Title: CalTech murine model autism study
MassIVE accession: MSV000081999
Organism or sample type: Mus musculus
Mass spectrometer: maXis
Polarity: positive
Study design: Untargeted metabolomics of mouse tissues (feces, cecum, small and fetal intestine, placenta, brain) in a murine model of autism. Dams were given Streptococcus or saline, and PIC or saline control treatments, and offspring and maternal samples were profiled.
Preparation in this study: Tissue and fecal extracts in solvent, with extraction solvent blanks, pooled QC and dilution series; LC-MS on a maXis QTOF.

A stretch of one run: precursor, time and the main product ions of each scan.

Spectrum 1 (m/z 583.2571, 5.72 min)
# mass	Relative intensity [%]
157.0482	4.0
169.0750	4.0
209.1053	6.1
223.1488	5.5
237.1143	4.7
244.1326	4.4
255.0457	4.7
260.0303	4.0
261.0252	4.0
297.1207	50.6
298.1263	5.7
310.1995	4.3
355.2667	5.2
395.7000	4.1
408.1930	6.9
422.1790	4.9
465.2288	6.9
503.2314	5.0
556.3278	4.9
580.3021	6.5
581.3996	5.4
583.2560	100.0

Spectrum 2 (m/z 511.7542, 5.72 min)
# mass	Relative intensity [%]
123.1140	25.1
135.1176	16.7
155.0252	15.9
161.1318	17.6
170.9913	23.0
187.1530	23.0
201.0078	22.6
215.1777	21.8
255.2227	15.5
279.0366	18.8
335.0302	17.2
397.3660	18.4
399.3366	17.2
427.2074	16.7
471.3566	17.2
481.0794	36.0
491.2272	23.4
491.7357	30.5
500.2487	100.0
500.7456	77.0
509.3402	33.9
511.7567	18.8

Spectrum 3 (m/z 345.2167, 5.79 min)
# mass	Relative intensity [%]
133.0483	1.8
146.0584	8.8
147.0538	1.9
161.0689	4.8
162.0556	2.2
170.0603	2.6
171.0557	2.3
173.0706	1.9
184.0755	8.2
185.0697	3.2
199.0879	2.5
206.0675	5.1
207.0714	2.4
215.0800	1.7
216.0650	3.9
219.0742	3.7
284.1988	9.9
285.1978	21.2
286.2028	4.5
314.1794	2.2
329.2501	2.2
345.2168	100.0

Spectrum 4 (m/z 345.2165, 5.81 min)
# mass	Relative intensity [%]
146.0629	10.4
147.0538	19.9
147.1213	9.7
159.0661	10.2
161.0702	13.6
162.0517	19.2
167.0331	8.0
170.0575	14.8
184.0720	16.0
185.0720	9.2
205.0601	9.2
206.0708	9.5
240.2288	9.2
263.2312	8.0
283.1862	9.5
284.1982	13.8
284.8591	8.0
285.1970	76.2
286.1922	13.8
332.6687	9.2
343.1985	10.7
345.2143	100.0

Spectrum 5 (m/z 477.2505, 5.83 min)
# mass	Relative intensity [%]
122.1071	6.7
123.0344	6.2
127.8794	6.3
137.0521	5.5
195.1182	5.5
201.1628	6.3
211.1751	5.4
225.1599	6.8
339.1346	5.8
347.1336	6.0
379.1940	7.0
413.2324	9.1
421.3103	5.2
431.2499	18.7
431.3521	5.2
432.2514	7.6
433.2563	6.2
436.2445	6.5
449.2608	100.0
450.2603	30.7
453.2479	8.1
457.2992	7.1

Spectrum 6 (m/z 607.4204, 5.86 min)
# mass	Relative intensity [%]
119.0828	19.5
120.0808	15.9
131.9786	17.3
173.1301	17.3
175.1468	20.8
179.1459	16.8
189.1610	27.9
201.1637	28.8
207.1739	42.9
215.1758	31.0
269.2393	18.6
409.3493	33.6
414.1503	16.4
421.3283	29.2
422.3395	20.3
439.3556	76.6
440.3645	55.3
441.3787	19.5
457.3661	100.0
458.3735	69.5
546.5887	17.3
589.4261	26.1

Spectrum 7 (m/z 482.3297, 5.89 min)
# mass	Relative intensity [%]
75.0251	21.9
92.0527	26.0
151.0749	13.6
161.1345	9.5
174.0956	22.1
209.1371	15.8
211.1493	11.3
213.1637	17.8
227.1430	11.0
263.1776	8.6
319.2428	17.4
337.2518	37.5
338.2627	10.2
355.2600	8.3
428.3012	100.0
429.2971	25.7
430.2993	20.8
446.3129	61.3
447.3136	11.0
464.3202	32.4
466.3191	8.8
482.3290	83.0

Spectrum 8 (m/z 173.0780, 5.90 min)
# mass	Relative intensity [%]
86.0965	7.2
131.9210	4.9
134.0713	4.0
142.9552	9.2
149.0555	6.3
150.0094	6.9
150.9720	13.2
154.9700	8.0
158.1690	11.2
165.9819	9.2
173.0779	100.0

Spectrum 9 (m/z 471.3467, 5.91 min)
# mass	Relative intensity [%]
123.1139	15.1
131.0829	14.8
135.1201	22.9
159.1149	17.2
177.1281	12.6
187.1485	26.2
191.1788	22.6
221.1876	16.9
231.1756	14.2
233.1563	13.9
271.2039	15.1
273.1766	16.3
277.1772	23.8
305.2104	12.0
413.2705	12.6
435.2531	13.3
453.3385	63.6
454.3377	19.6
455.3029	18.1
469.2401	12.3
469.3345	15.1
471.3486	100.0

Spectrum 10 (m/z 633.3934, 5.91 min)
# mass	Relative intensity [%]
133.1033	16.6
145.0947	10.9
149.1398	12.5
162.0206	12.2
175.1464	19.4
179.0455	21.9
203.1796	12.2
208.0035	10.6
213.1632	15.3
215.1791	11.2
216.1850	17.8
233.2016	18.8
241.2050	12.2
311.2265	11.6
409.3378	21.9
410.3618	22.2
471.2735	11.9
547.2819	20.0
558.2115	12.2
558.3589	17.8
584.5385	10.9
633.3909	100.0

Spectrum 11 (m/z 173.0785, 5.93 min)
# mass	Relative intensity [%]
90.9045	8.2
112.9559	8.9
149.9444	11.5
150.0192	10.5
153.9759	9.5
167.9350	7.9
173.0782	100.0

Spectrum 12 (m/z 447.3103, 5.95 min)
# mass	Relative intensity [%]
121.1011	20.7
133.0643	46.0
147.1133	26.3
173.0782	16.7
179.1464	23.2
181.1059	16.2
211.1478	19.2
236.1540	25.2
237.1670	29.3
251.1818	55.6
269.1615	17.7
269.1896	100.0
271.2012	20.2
276.1264	16.2
304.2849	16.2
315.2386	18.7
317.2123	16.7
331.2328	19.7
332.0445	18.2
429.2961	69.2
445.2941	34.8
447.3037	79.3

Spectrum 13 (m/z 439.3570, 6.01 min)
# mass	Relative intensity [%]
81.0694	13.8
95.0847	18.8
117.0713	7.1
119.0684	7.4
119.0885	11.6
121.1025	13.4
133.1018	7.6
135.1173	10.5
144.0914	13.8
145.1037	14.7
149.1353	13.0
151.1173	8.5
189.1708	8.3
227.1801	10.0
245.2392	8.9
257.1896	11.4
287.2307	8.5
345.2840	10.9
378.1058	7.4
411.3505	8.3
437.2495	10.5
439.3621	100.0

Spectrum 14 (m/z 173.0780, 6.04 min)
# mass	Relative intensity [%]
84.9571	8.0
131.9320	6.4
132.0019	5.1
144.0867	9.6
149.9429	30.2
150.0230	10.6
158.1050	8.7
173.0766	100.0

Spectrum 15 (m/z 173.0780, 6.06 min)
# mass	Relative intensity [%]
133.9285	10.6
149.0045	8.8
149.9370	3.9
150.0167	20.1
155.0429	7.7
155.1073	12.3
173.0772	100.0

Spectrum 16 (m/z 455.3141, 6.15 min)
# mass	Relative intensity [%]
107.0834	17.1
109.0996	18.0
119.0834	17.1
131.0824	20.1
147.1154	18.6
149.1326	29.1
159.1162	37.8
177.1626	27.9
187.1461	28.2
189.1639	19.8
191.1444	34.8
203.1490	15.9
207.1766	16.8
231.1381	25.5
249.1481	15.3
289.1731	33.3
415.2772	18.9
437.2982	27.9
437.3408	17.7
438.3088	21.0
453.1903	15.9
455.3174	100.0

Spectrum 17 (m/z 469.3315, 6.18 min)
# mass	Relative intensity [%]
107.0863	7.4
121.1017	6.7
130.0382	7.6
133.1018	10.2
137.1290	6.4
159.1178	10.2
173.1311	22.2
175.1492	8.9
185.1289	12.4
187.1477	11.4
189.1649	17.8
191.1778	31.7
203.1780	22.8
205.1949	8.2
219.1435	12.7
231.1352	10.8
233.1538	16.5
245.2240	5.8
251.1625	5.7
437.3251	10.1
466.3234	5.7
469.3334	100.0

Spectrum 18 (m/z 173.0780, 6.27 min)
# mass	Relative intensity [%]
87.0438	94.1
114.0915	58.8
131.9281	73.5
149.9586	47.1
150.0167	100.0
155.1006	50.0
169.9457	55.9

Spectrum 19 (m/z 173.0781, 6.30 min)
# mass	Relative intensity [%]
116.0560	10.6
125.9637	5.1
131.9271	8.1
133.9684	8.1
149.9622	7.3
150.0158	12.8
153.9741	9.5
173.0766	100.0

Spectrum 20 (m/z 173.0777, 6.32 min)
# mass	Relative intensity [%]
88.0131	8.9
100.9401	10.9
124.9546	9.7
132.0026	7.7
132.9625	10.9
144.1035	8.5
149.9407	6.0
150.0127	8.5
155.1042	13.3
173.0779	100.0

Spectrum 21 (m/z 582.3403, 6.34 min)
# mass	Relative intensity [%]
84.0814	5.1
93.0673	4.8
120.0828	4.9
137.0251	4.6
146.0596	44.5
147.0665	5.1
174.0541	24.9
186.1381	5.1
192.0650	100.0
193.0647	7.1
206.0662	4.6
356.2687	6.8
395.9052	5.7
412.3107	4.8
488.2534	5.2
527.6385	5.2
534.0066	5.7
540.4905	4.8
548.7572	5.5
548.9556	5.2
580.3032	6.2
582.3472	7.1

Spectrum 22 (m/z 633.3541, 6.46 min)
# mass	Relative intensity [%]
84.0432	6.9
122.1181	6.9
145.0332	5.5
150.1319	5.7
183.0696	6.5
201.1618	11.3
207.0095	5.7
277.1398	5.5
315.0546	7.9
319.1207	5.7
341.2616	7.5
348.0748	6.3
367.2907	6.9
375.1037	6.5
408.0255	6.3
423.3705	5.5
426.6624	5.5
508.6558	6.3
523.7020	6.3
531.2984	6.3
573.2224	6.7
633.3608	100.0

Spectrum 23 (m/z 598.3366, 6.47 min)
# mass	Relative intensity [%]
140.0936	2.2
144.0463	2.9
162.0556	36.6
163.0576	3.5
163.1458	2.6
190.0501	20.6
191.0517	2.7
208.0599	100.0
209.0618	9.5
337.2587	2.0
355.2632	18.9
356.2692	6.0
373.2928	2.4
479.2162	2.1
562.3204	4.7
564.3314	2.1
577.3060	2.0
578.3118	2.3
580.3216	6.4
581.3187	2.3
595.3166	2.1
598.3427	14.1

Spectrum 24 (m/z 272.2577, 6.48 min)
# mass	Relative intensity [%]
79.0528	10.2
113.0973	12.2
124.0868	9.8
165.0311	12.2
167.0232	10.2
167.0775	10.7
226.2475	25.4
235.2039	13.2
236.0875	15.6
242.2569	8.8
243.2409	16.1
244.1297	15.6
249.0144	8.8
253.1921	6.8
255.1962	8.8
257.0435	5.9
272.2598	100.0

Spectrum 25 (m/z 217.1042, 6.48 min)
# mass	Relative intensity [%]
133.9247	7.2
135.9223	7.9
153.9737	6.9
171.9914	12.6
199.1084	7.6
201.1180	9.7
204.0187	5.0
206.1202	8.2
217.1037	100.0

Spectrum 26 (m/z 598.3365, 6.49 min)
# mass	Relative intensity [%]
144.0435	7.6
146.0590	10.5
155.0946	4.6
159.1098	4.3
162.0569	47.0
163.0564	8.1
190.0509	21.1
208.0593	100.0
209.0629	9.5
230.9976	5.9
245.1527	8.8
255.1825	4.8
309.2298	4.4
314.8252	4.6
315.2034	6.1
355.2610	27.6
356.2679	9.1
373.2725	5.7
547.3365	5.2
563.3615	4.3
577.0533	4.3
585.8239	4.4

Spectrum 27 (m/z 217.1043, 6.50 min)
# mass	Relative intensity [%]
130.9674	10.4
135.1211	11.9
142.1194	7.5
155.9715	11.9
157.0599	19.9
169.9863	8.0
176.0214	12.9
190.1263	11.4
197.0987	18.9
217.1037	100.0

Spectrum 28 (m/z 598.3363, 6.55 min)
# mass	Relative intensity [%]
140.0350	3.5
144.0378	3.6
145.0985	3.7
146.0609	9.1
161.8010	3.3
162.0555	63.2
163.0587	11.9
163.1129	2.7
168.9915	2.9
190.0506	20.3
191.0558	5.3
192.0672	4.5
199.1458	5.7
208.0603	100.0
209.0664	14.3
235.1826	3.5
355.2641	29.0
356.2605	9.6
373.2731	3.0
387.0947	2.8
580.3328	6.8
581.3266	6.4

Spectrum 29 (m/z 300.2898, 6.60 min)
# mass	Relative intensity [%]
81.0575	6.9
85.0945	5.6
95.0872	7.7
107.0839	5.6
113.0956	8.2
121.1069	8.4
135.1190	7.2
151.1094	5.6
183.0683	4.6
210.0877	5.4
224.1031	5.1
225.1492	6.6
250.2439	5.1
252.2652	5.6
262.1006	5.1
270.2727	4.1
280.2493	5.6
280.2727	5.6
281.2692	4.1
282.2734	21.2
298.2707	4.9
300.2911	100.0

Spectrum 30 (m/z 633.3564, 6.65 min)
# mass	Relative intensity [%]
102.0664	8.9
133.0649	12.5
134.1033	8.9
150.1412	10.7
199.1438	10.7
203.1781	8.9
283.2513	9.2
313.9712	9.7
317.0636	8.4
323.0689	8.9
336.0409	7.9
345.0916	7.7
406.7385	7.9
410.1313	7.4
439.3552	15.1
487.1580	8.4
559.3369	9.9
566.2949	7.7
577.3334	10.5
608.8859	7.7
631.3611	8.7
633.3582	100.0

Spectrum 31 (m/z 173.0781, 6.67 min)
# mass	Relative intensity [%]
85.0634	8.1
131.0845	6.4
132.9462	5.6
149.9412	11.1
171.0863	12.2
173.0775	100.0

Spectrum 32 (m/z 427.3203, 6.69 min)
# mass	Relative intensity [%]
95.0830	4.3
135.1096	2.5
147.0804	4.0
173.0974	5.8
175.1499	2.9
177.1603	6.7
189.1643	4.9
201.1298	6.9
215.1399	5.2
217.1566	3.9
219.1406	11.7
239.1408	4.4
243.2067	2.9
281.2408	3.3
285.2433	3.3
325.2826	2.5
407.3307	2.8
410.3043	3.0
411.3547	5.2
425.2915	3.6
425.3261	4.6
427.3204	100.0

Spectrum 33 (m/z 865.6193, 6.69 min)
# mass	Relative intensity [%]
149.0964	6.2
173.1321	9.9
177.1643	19.8
187.1437	9.0
189.1316	6.0
189.1584	9.0
219.1357	6.0
233.1491	6.4
261.1516	6.0
357.2797	64.8
358.2836	16.6
375.2876	13.4
391.3013	9.5
409.3088	31.9
427.3191	20.1
455.3143	20.2
456.3236	5.7
473.2371	10.7
473.3243	100.0
474.3316	18.5
863.5977	8.1
865.6216	7.0

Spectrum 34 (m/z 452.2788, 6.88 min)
# mass	Relative intensity [%]
80.9471	13.0
95.0842	24.8
184.0582	13.4
189.1666	12.2
192.1485	12.2
229.2117	14.2
237.2227	26.8
243.1792	12.2
251.1896	12.2
280.2621	26.4
282.2759	19.9
283.2958	14.2
292.9767	13.0
311.2586	99.2
312.2523	13.8
397.2042	13.0
397.3130	12.2
407.3076	12.2
432.6900	12.6
434.1837	15.0
434.2626	12.6
452.2828	100.0

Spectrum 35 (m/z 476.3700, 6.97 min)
# mass	Relative intensity [%]
121.1026	20.6
133.0990	17.7
147.1180	29.9
177.1609	19.6
203.1833	37.7
207.1779	19.6
208.1757	17.7
219.1369	23.0
229.1950	17.7
231.2106	18.6
306.2805	33.8
395.3216	30.9
423.3288	52.4
426.2365	18.1
437.3448	35.8
440.2956	20.6
441.3392	83.8
455.3441	29.4
459.3479	100.0
460.3578	34.3
473.3667	51.0
474.3603	98.5

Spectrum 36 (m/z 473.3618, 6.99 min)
# mass	Relative intensity [%]
123.1210	19.8
135.1216	12.5
146.1065	13.1
147.1131	17.9
149.0939	12.8
175.1466	23.0
187.1401	12.8
189.1635	13.4
191.1819	19.5
193.1238	13.1
201.1658	23.6
203.1753	18.5
225.1626	13.4
245.1931	14.7
301.2631	14.7
311.2341	13.7
410.3182	13.4
437.3355	23.0
441.3317	33.5
455.3575	30.0
471.3032	20.1
473.3653	100.0

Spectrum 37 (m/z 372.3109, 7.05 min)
# mass	Relative intensity [%]
85.0271	42.1
99.0643	6.3
124.0826	4.5
124.9889	5.5
126.0593	4.7
137.1327	5.5
157.1003	4.5
181.1332	4.5
183.1375	6.3
203.1314	5.7
207.0557	5.3
225.0245	7.5
289.2459	5.7
310.3055	4.5
313.2358	9.1
314.2420	4.5
320.7108	5.7
347.6934	5.1
350.2223	9.1
354.2980	5.1
357.2389	4.5
372.3133	100.0

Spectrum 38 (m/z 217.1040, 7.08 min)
# mass	Relative intensity [%]
86.0933	9.2
111.9850	8.6
116.9885	6.5
134.9784	6.8
150.9701	5.8
170.9867	10.8
173.9846	8.0
217.1034	100.0

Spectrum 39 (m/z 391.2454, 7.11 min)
# mass	Relative intensity [%]
83.0837	5.3
95.0878	4.9
147.1223	6.7
167.0680	4.7
175.1487	7.4
189.0425	4.9
212.9215	4.4
223.0983	4.4
228.1815	6.0
233.0965	4.7
237.1146	4.9
316.0522	4.2
337.2527	4.2
343.2630	5.3
351.2562	4.7
359.1725	8.3
360.9498	5.4
375.2543	4.2
377.3257	4.5
389.2731	7.4
389.3146	6.7
391.2440	100.0

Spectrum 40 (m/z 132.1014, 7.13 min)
# mass	Relative intensity [%]
86.0938	39.6
113.9632	9.4
132.1030	100.0

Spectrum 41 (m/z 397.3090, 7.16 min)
# mass	Relative intensity [%]
81.0712	18.6
123.1158	14.3
133.1020	16.0
147.1193	17.4
159.1187	26.0
163.1460	14.7
173.1334	17.4
175.1488	15.0
187.1506	6.9
189.1075	6.7
227.1785	9.3
248.2353	6.7
267.2125	12.5
271.2353	8.3
284.0232	7.9
353.3067	7.3
379.3116	23.0
381.3138	8.7
384.1551	6.9
395.1717	7.7
395.2859	11.1
397.3049	100.0

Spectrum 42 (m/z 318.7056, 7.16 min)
# mass	Relative intensity [%]
97.9898	12.6
119.0861	12.6
121.0986	15.5
139.1106	11.9
147.0770	8.5
149.1379	11.7
161.1297	12.4
163.1447	8.5
184.1232	8.7
189.1637	19.2
205.1653	9.5
211.1267	8.7
226.1379	8.0
238.1161	8.5
257.1670	13.4
266.1706	12.4
297.1581	18.7
298.6967	9.2
307.1975	100.0
307.7019	40.3
316.2054	20.1
316.7036	13.4

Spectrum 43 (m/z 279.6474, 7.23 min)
# mass	Relative intensity [%]
86.0969	20.9
104.0863	19.6
104.1057	60.8
118.9179	25.7
130.9966	16.9
154.9411	23.7
167.0435	53.4
180.9564	19.6
184.0728	100.0
184.0971	26.3
190.9705	21.6
192.9557	25.0
198.7651	28.4
198.9683	30.4
210.9629	23.0
216.9749	37.2
222.0806	20.3
228.9308	16.9
232.0299	18.2
244.0247	23.7
249.1137	18.9
258.0417	25.0

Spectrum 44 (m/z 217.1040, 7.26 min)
# mass	Relative intensity [%]
99.9767	7.5
107.0860	4.9
116.9971	4.6
129.9933	6.9
156.0919	6.9
174.1139	13.2
176.9167	6.6
178.9922	6.0
204.1395	7.5
217.1048	100.0

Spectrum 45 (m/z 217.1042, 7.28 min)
# mass	Relative intensity [%]
84.0448	10.3
120.0700	7.4
132.9544	5.5
135.9248	9.2
146.0101	8.1
151.9370	11.4
169.9519	8.1
177.0039	11.0
187.9957	6.2
217.1036	100.0

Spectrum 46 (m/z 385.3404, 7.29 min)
# mass	Relative intensity [%]
84.0807	64.9
112.0775	14.0
115.1135	11.4
130.0875	35.5
147.1108	18.9
155.9977	14.9
219.1150	11.8
228.1357	18.9
236.1659	14.0
239.1805	15.4
249.1833	11.8
255.0909	14.5
269.2292	11.8
271.2365	23.2
323.2841	11.8
329.2560	19.3
342.1610	12.3
365.2089	13.2
369.7172	13.2
371.2491	12.7
383.2967	14.9
385.3424	100.0

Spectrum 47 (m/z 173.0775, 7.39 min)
# mass	Relative intensity [%]
131.9284	5.9
132.9551	5.6
133.9135	11.5
148.0160	9.6
150.0153	18.9
151.9374	6.2
153.9576	7.1
167.9510	5.6
173.0773	100.0

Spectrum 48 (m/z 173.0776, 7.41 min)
# mass	Relative intensity [%]
112.9354	11.8
130.9632	6.1
131.9300	7.9
133.9261	5.7
149.9337	10.5
150.9673	6.1
155.9741	13.1
173.0768	100.0

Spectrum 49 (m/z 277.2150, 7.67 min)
# mass	Relative intensity [%]
79.0531	11.3
80.0611	8.7
93.0704	16.6
95.0827	10.6
105.0458	9.1
121.1018	20.4
133.0979	8.7
135.1202	20.8
136.1165	23.0
136.9282	12.5
154.9464	9.1
157.0987	9.8
181.1539	9.1
190.9547	12.1
200.1141	12.8
201.1198	14.3
203.1044	10.9
222.1661	12.1
235.1327	13.2
243.1736	13.6
244.1354	17.0
277.2131	100.0

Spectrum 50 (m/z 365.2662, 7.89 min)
# mass	Relative intensity [%]
109.1021	2.9
114.0644	2.1
134.9242	1.9
147.1188	2.2
157.1025	1.9
193.1940	2.7
203.1220	2.3
261.8443	1.9
280.1520	1.1
285.8192	3.1
291.6782	3.3
311.0613	2.6
314.0414	1.7
317.2650	3.4
334.1337	2.0
347.1537	2.0
347.2560	1.8
361.9248	1.5
363.2121	2.6
363.2489	26.2
363.3565	1.4
365.2628	100.0

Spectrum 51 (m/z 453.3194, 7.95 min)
# mass	Relative intensity [%]
111.0792	2.4
115.0354	3.7
121.1030	2.4
133.0996	3.3
135.1111	2.0
146.1028	2.1
175.1495	2.4
177.1662	2.3
189.1616	4.0
199.1525	3.1
203.1789	2.6
207.1702	2.7
219.1732	5.2
261.1817	8.0
301.2187	2.9
337.2748	4.6
357.2769	6.2
384.9942	2.1
417.2409	3.5
437.3404	2.5
451.3698	3.3
453.3192	100.0

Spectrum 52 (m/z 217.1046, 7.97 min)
# mass	Relative intensity [%]
86.0676	11.7
93.0682	8.1
109.1008	9.3
139.9975	7.7
149.0121	8.5
151.1116	6.0
158.0881	11.3
174.9764	8.9
179.0862	7.3
192.9658	7.3
195.1057	12.1
217.1049	100.0

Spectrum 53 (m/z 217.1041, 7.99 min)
# mass	Relative intensity [%]
133.9335	8.1
136.0584	5.9
153.9343	6.4
173.9786	7.8
217.1041	100.0

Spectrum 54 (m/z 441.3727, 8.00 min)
# mass	Relative intensity [%]
95.0825	18.2
133.1012	13.0
147.1181	18.2
160.0819	13.0
189.1665	15.0
193.1594	24.9
197.1301	21.3
201.1690	21.3
243.1751	16.2
247.2078	15.0
259.2054	15.4
287.2387	15.0
314.2775	15.8
329.2873	17.8
354.2168	15.4
423.3724	38.3
424.3666	17.0
438.7887	13.4
439.1911	15.8
439.3260	17.0
439.3481	22.5
441.3760	100.0

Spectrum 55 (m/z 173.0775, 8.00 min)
# mass	Relative intensity [%]
101.9416	5.4
109.9703	11.2
131.9271	8.8
167.9499	4.1
173.0764	100.0

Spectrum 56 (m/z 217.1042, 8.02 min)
# mass	Relative intensity [%]
133.9293	7.3
133.9741	6.6
150.9683	7.3
152.9545	7.3
173.9759	6.6
175.9921	13.6
176.0221	7.3
177.0609	11.0
181.1566	5.0
195.1024	12.6
217.1021	100.0

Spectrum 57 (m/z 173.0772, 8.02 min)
# mass	Relative intensity [%]
76.0443	10.3
131.9255	10.8
149.9389	9.9
173.0760	100.0

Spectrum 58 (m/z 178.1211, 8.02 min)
# mass	Relative intensity [%]
108.9130	7.6
119.0477	40.9
125.9630	6.3
178.1221	100.0

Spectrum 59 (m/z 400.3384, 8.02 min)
# mass	Relative intensity [%]
81.0688	9.6
85.0268	20.1
86.0307	12.6
109.1045	7.8
121.1050	10.7
123.1149	6.8
133.0950	7.3
138.0996	8.2
147.1002	6.8
149.1105	7.5
159.1115	8.4
161.1304	20.3
175.1476	8.7
195.1766	7.1
203.1770	7.5
220.0424	8.7
257.2304	8.7
298.2740	8.2
341.2610	6.8
349.0867	7.1
381.1707	8.4
400.3381	100.0

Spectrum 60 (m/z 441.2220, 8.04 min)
# mass	Relative intensity [%]
121.1033	12.5
123.0445	11.0
140.0343	10.7
174.1387	13.9
175.0916	19.9
175.1445	10.7
187.1446	22.4
189.1591	13.9
205.1956	16.7
207.1770	10.3
215.1822	14.6
219.1339	17.4
231.1770	12.5
239.1809	11.4
257.0193	11.0
263.0667	11.4
356.0480	11.0
423.3701	15.3
430.7561	11.7
436.8125	11.7
439.3024	12.1
441.2210	100.0

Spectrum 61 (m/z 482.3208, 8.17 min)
# mass	Relative intensity [%]
95.0818	3.2
134.1030	3.1
142.0237	3.4
151.1126	3.0
165.0967	5.8
188.8306	3.4
255.2084	3.4
260.1911	3.2
268.1291	3.2
273.0936	3.0
279.1728	3.9
310.3085	6.3
333.2815	3.3
339.2859	34.1
340.2991	9.0
341.3054	100.0
342.3090	24.8
379.2176	3.2
462.2991	5.4
464.3084	3.7
479.3565	3.3
480.3069	13.2

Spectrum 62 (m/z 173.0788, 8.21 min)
# mass	Relative intensity [%]
87.0455	9.0
149.9419	14.0
151.9429	10.2
173.0791	100.0

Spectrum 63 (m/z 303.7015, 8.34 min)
# mass	Relative intensity [%]
85.1011	11.1
95.0874	12.6
97.9904	10.3
109.1020	16.7
118.9225	10.3
136.9277	12.3
154.9417	18.5
172.9521	10.6
173.1113	15.5
199.1442	9.7
211.1519	15.5
211.2063	100.0
260.1673	20.5
269.2070	11.4
278.1782	14.4
278.8496	15.0
285.2448	54.8
286.2437	29.3
292.1915	93.8
292.6936	37.2
293.1945	18.2
301.1948	19.9
